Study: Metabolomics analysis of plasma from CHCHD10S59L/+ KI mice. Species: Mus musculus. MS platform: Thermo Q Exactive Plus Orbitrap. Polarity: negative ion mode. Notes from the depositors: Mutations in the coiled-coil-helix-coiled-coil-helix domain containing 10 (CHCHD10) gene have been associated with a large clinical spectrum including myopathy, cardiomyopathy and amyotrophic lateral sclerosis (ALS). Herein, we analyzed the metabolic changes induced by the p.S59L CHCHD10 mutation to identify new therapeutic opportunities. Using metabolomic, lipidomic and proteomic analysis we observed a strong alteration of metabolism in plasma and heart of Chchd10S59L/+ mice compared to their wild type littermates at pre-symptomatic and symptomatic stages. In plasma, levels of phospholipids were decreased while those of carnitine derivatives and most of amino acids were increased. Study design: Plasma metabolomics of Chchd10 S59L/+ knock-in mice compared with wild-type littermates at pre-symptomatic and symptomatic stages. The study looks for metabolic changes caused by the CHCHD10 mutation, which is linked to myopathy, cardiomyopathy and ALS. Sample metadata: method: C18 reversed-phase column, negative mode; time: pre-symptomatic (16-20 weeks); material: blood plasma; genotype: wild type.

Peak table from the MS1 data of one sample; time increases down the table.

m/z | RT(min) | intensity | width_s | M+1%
630.803 | 0.69 | 1.0e6 | 4 | -
698.790 | 0.69 | 8.7e5 | 4 | -
766.778 | 0.69 | 7.1e5 | 3 | 23
312.926 | 0.69 | 4.1e5 | 3 | -
850.739 | 0.69 | 3.6e5 | 4 | -
412.864 | 0.69 | 3.4e5 | 5 | -
818.791 | 0.69 | 3.1e5 | 3 | 31
632.801 | 0.69 | 3.0e5 | 4 | -
672.860 | 0.69 | 2.9e5 | 4 | -
311.929 | 0.69 | 2.6e5 | 4 | -
471.837 | 0.69 | 2.2e5 | 5 | -
756.822 | 0.70 | 4.2e5 | 4 | -
834.765 | 0.70 | 3.8e5 | 3 | -
520.911 | 0.70 | 2.6e5 | 4 | -
836.763 | 0.70 | 1.6e5 | 3 | 75
398.886 | 0.70 | 1.6e5 | 4 | -
385.939 | 0.70 | 1.5e5 | 6 | -
344.878 | 0.70 | 1.5e5 | 5 | -
700.788 | 0.70 | 2.7e5 | 4 | -
716.763 | 0.70 | 2.6e5 | 4 | -
604.873 | 0.71 | 7.2e5 | 7 | -
840.783 | 0.71 | 4.3e5 | 5 | 25
622.845 | 0.71 | 3.7e5 | 7 | -
858.757 | 0.71 | 2.9e5 | 6 | -
768.776 | 0.71 | 2.5e5 | 4 | -
743.782 | 0.71 | 1.9e5 | 3 | -
328.900 | 0.71 | 1.9e5 | 3 | -
861.734 | 0.71 | 1.8e5 | 3 | -
814.700 | 0.71 | 1.7e5 | 4 | -
802.732 | 0.71 | 1.6e5 | 3 | -
699.792 | 0.71 | 1.5e5 | 3 | -
772.796 | 0.71 | 1.1e6 | 7 | 23
688.834 | 0.71 | 8.4e5 | 7 | -
862.735 | 0.71 | 2.2e5 | 2 | -
732.737 | 0.71 | 2.0e5 | 4 | -
236.929 | 0.71 | 1.6e5 | 3 | -
538.884 | 0.71 | 1.6e5 | 6 | -
562.815 | 0.72 | 9.8e5 | 4 | 15
452.924 | 0.72 | 8.2e5 | 7 | -
342.879 | 0.72 | 5.3e5 | 5 | -
578.790 | 0.72 | 4.6e5 | 4 | -
819.754 | 0.72 | 2.6e5 | 4 | -
712.795 | 0.72 | 2.2e5 | 5 | -
827.742 | 0.72 | 2.1e5 | 4 | -
824.809 | 0.72 | 1.8e5 | 3 | -
814.775 | 0.72 | 1.7e5 | 3 | 73
868.712 | 0.72 | 1.6e5 | 4 | -
494.828 | 0.72 | 6.7e5 | 4 | 11
798.725 | 0.72 | 3.8e5 | 4 | 21
621.850 | 0.72 | 3.1e5 | 6 | -
648.776 | 0.72 | 2.5e5 | 4 | -
785.759 | 0.72 | 2.2e5 | 3 | -
869.720 | 0.72 | 1.8e5 | 2 | -
714.765 | 0.73 | 6.8e5 | 4 | -
782.752 | 0.73 | 6.8e5 | 4 | 23
646.777 | 0.73 | 5.8e5 | 5 | -
426.841 | 0.73 | 4.2e5 | 5 | -
662.751 | 0.73 | 3.2e5 | 3 | -
730.739 | 0.73 | 3.1e5 | 4 | -
866.712 | 0.73 | 3.0e5 | 4 | -
767.741 | 0.73 | 2.2e5 | 2 | -
786.758 | 0.73 | 2.2e5 | 4 | 38
835.728 | 0.73 | 2.1e5 | 1 | 61
793.747 | 0.73 | 1.7e5 | 3 | -
843.714 | 0.73 | 1.6e5 | 4 | -
510.802 | 0.73 | 2.0e5 | 3 | -
580.788 | 0.73 | 1.7e5 | 2 | -
759.756 | 0.73 | 1.6e5 | 3 | -
687.788 | 0.73 | 1.5e5 | 6 | -
470.896 | 0.74 | 3.1e5 | 7 | -
496.827 | 0.74 | 2.5e5 | 4 | -
844.715 | 0.74 | 1.9e5 | 2 | -
403.849 | 0.74 | 1.8e5 | 6 | -
751.768 | 0.74 | 2.0e5 | 2 | 64
318.953 | 0.74 | 1.6e5 | 7 | -
864.743 | 0.74 | 3.1e5 | 2 | 86
839.737 | 0.75 | 4.3e5 | 5 | 45
728.769 | 0.75 | 4.0e5 | 4 | -
729.768 | 0.75 | 3.1e5 | 6 | 28
671.770 | 0.75 | 2.6e5 | 4 | -
824.715 | 0.75 | 2.6e5 | 5 | -
764.762 | 0.75 | 2.3e5 | 3 | -
797.258 | 0.75 | 1.9e5 | 3 | 73
729.271 | 0.75 | 1.7e5 | 4 | -
856.757 | 0.75 | 7.6e5 | 7 | 33
846.724 | 0.75 | 6.9e5 | 3 | -
553.862 | 0.75 | 6.1e5 | 6 | -
854.711 | 0.75 | 4.9e5 | 4 | -
639.823 | 0.75 | 1.8e5 | 4 | -
713.794 | 0.75 | 1.8e5 | 3 | -
634.727 | 0.75 | 1.6e5 | 3 | -
554.857 | 0.76 | 8.0e5 | 6 | -
669.772 | 0.76 | 6.3e5 | 5 | -
786.724 | 0.76 | 4.4e5 | 3 | -
656.792 | 0.76 | 3.4e5 | 3 | -
740.754 | 0.76 | 3.2e5 | 5 | -
756.727 | 0.76 | 3.2e5 | 4 | -
814.731 | 0.76 | 3.2e5 | 3 | -
710.750 | 0.76 | 2.7e5 | 3 | -
848.225 | 0.76 | 2.5e5 | 3 | 105
572.831 | 0.76 | 2.0e5 | 4 | -
855.214 | 0.76 | 1.8e5 | 2 | -
781.782 | 0.76 | 1.6e5 | 5 | -
855.711 | 0.76 | 5.8e5 | 3 | -
702.715 | 0.76 | 5.1e5 | 3 | -
787.723 | 0.76 | 5.1e5 | 3 | 38
863.698 | 0.76 | 5.1e5 | 3 | 61
837.692 | 0.76 | 4.7e5 | 3 | -
754.774 | 0.76 | 4.6e5 | 2 | 66
604.778 | 0.76 | 3.7e5 | 4 | -
297.886 | 0.76 | 3.4e5 | 3 | -
688.739 | 0.76 | 3.0e5 | 3 | -
694.776 | 0.76 | 2.8e5 | 4 | -
822.762 | 0.76 | 2.7e5 | 3 | 71
686.788 | 0.76 | 2.4e5 | 3 | -
839.238 | 0.76 | 2.4e5 | 3 | -
771.251 | 0.76 | 2.2e5 | 4 | 74
740.186 | 0.76 | 1.8e5 | 2 | -
724.780 | 0.76 | 1.8e5 | 6 | -
822.219 | 0.76 | 1.5e5 | 3 | -
812.731 | 0.77 | 7.2e5 | 3 | -
770.749 | 0.77 | 6.5e5 | 4 | -
779.737 | 0.77 | 5.9e5 | 3 | -
838.736 | 0.77 | 5.7e5 | 5 | -
706.807 | 0.77 | 5.7e5 | 6 | -
771.749 | 0.77 | 5.6e5 | 4 | -
796.756 | 0.77 | 5.3e5 | 4 | -
862.699 | 0.77 | 4.9e5 | 2 | -
520.816 | 0.77 | 4.6e5 | 3 | -
830.750 | 0.77 | 4.5e5 | 5 | 77
797.756 | 0.77 | 4.4e5 | 3 | -
702.762 | 0.77 | 3.7e5 | 2 | 61
588.804 | 0.77 | 3.6e5 | 4 | -
84.989 | 0.77 | 2.6e5 | 6 | -
761.716 | 0.77 | 2.5e5 | 2 | -
805.246 | 0.77 | 2.2e5 | 4 | -
831.251 | 0.77 | 2.2e5 | 3 | 160
737.258 | 0.77 | 1.7e5 | 3 | -
845.677 | 0.77 | 1.6e5 | 3 | -
700.716 | 0.77 | 9.6e5 | 3 | -
805.745 | 0.77 | 8.6e5 | 5 | -
852.666 | 0.77 | 7.8e5 | 3 | -
847.724 | 0.77 | 7.1e5 | 3 | 37
762.763 | 0.77 | 5.9e5 | 4 | 67
745.743 | 0.77 | 4.4e5 | 3 | 37
550.765 | 0.77 | 4.2e5 | 3 | -
829.704 | 0.77 | 4.2e5 | 2 | 62
795.710 | 0.77 | 3.8e5 | 2 | 45
780.782 | 0.77 | 3.6e5 | 2 | -
746.789 | 0.77 | 3.2e5 | 5 | -
536.790 | 0.77 | 2.5e5 | 3 | -
813.232 | 0.77 | 2.3e5 | 5 | -
436.854 | 0.77 | 2.1e5 | 6 | -
847.226 | 0.77 | 2.0e5 | 5 | -
814.232 | 0.77 | 2.0e5 | 4 | -
806.245 | 0.77 | 2.0e5 | 3 | -
772.701 | 0.77 | 1.9e5 | 3 | -
788.225 | 0.77 | 1.6e5 | 2 | 121
856.212 | 0.77 | 1.5e5 | 3 | -
548.767 | 0.78 | 8.1e5 | 3 | -
813.730 | 0.78 | 6.5e5 | 3 | -
778.737 | 0.78 | 6.4e5 | 4 | -
744.744 | 0.78 | 5.4e5 | 3 | -
854.664 | 0.78 | 5.0e5 | 3 | -
828.705 | 0.78 | 4.9e5 | 3 | -
632.729 | 0.78 | 3.1e5 | 3 | -
705.811 | 0.78 | 2.8e5 | 7 | -
821.220 | 0.78 | 2.6e5 | 3 | -
504.843 | 0.78 | 2.5e5 | 4 | -
452.828 | 0.78 | 2.2e5 | 3 | -
222.049 | 0.78 | 2.1e5 | 4 | -
173.104 | 0.78 | 5.2e5 | 2 | -
784.678 | 0.78 | 4.3e5 | 3 | -
794.711 | 0.78 | 4.0e5 | 3 | -
672.766 | 0.78 | 3.8e5 | 3 | -
617.758 | 0.78 | 3.5e5 | 2 | -
786.677 | 0.78 | 3.2e5 | 3 | -
695.774 | 0.78 | 3.1e5 | 4 | -
856.711 | 0.78 | 2.8e5 | 3 | -
840.689 | 0.78 | 2.6e5 | 5 | -
780.736 | 0.78 | 2.5e5 | 4 | -
772.750 | 0.78 | 2.1e5 | 5 | -
802.698 | 0.78 | 2.1e5 | 2 | -
368.866 | 0.78 | 1.9e5 | 3 | -
678.801 | 0.78 | 1.8e5 | 5 | -
868.640 | 0.78 | 1.7e5 | 3 | -
407.934 | 0.78 | 2.1e5 | 2 | -
257.066 | 0.78 | 1.5e5 | 2 | -
187.996 | 0.79 | 2.2e5 | 2 | -
172.022 | 0.79 | 8.9e5 | 2 | -
464.934 | 0.79 | 6.9e5 | 2 | -
616.883 | 0.79 | 5.9e5 | 2 | -
600.909 | 0.79 | 5.8e5 | 2 | -
684.871 | 0.79 | 5.4e5 | 2 | -
156.027 | 0.79 | 4.7e5 | 1 | -
579.855 | 0.79 | 4.4e5 | 2 | -
495.893 | 0.79 | 4.2e5 | 2 | -
126.002 | 0.79 | 3.9e5 | 1 | -
563.881 | 0.79 | 3.9e5 | 2 | -
500.974 | 0.79 | 3.7e5 | 2 | -
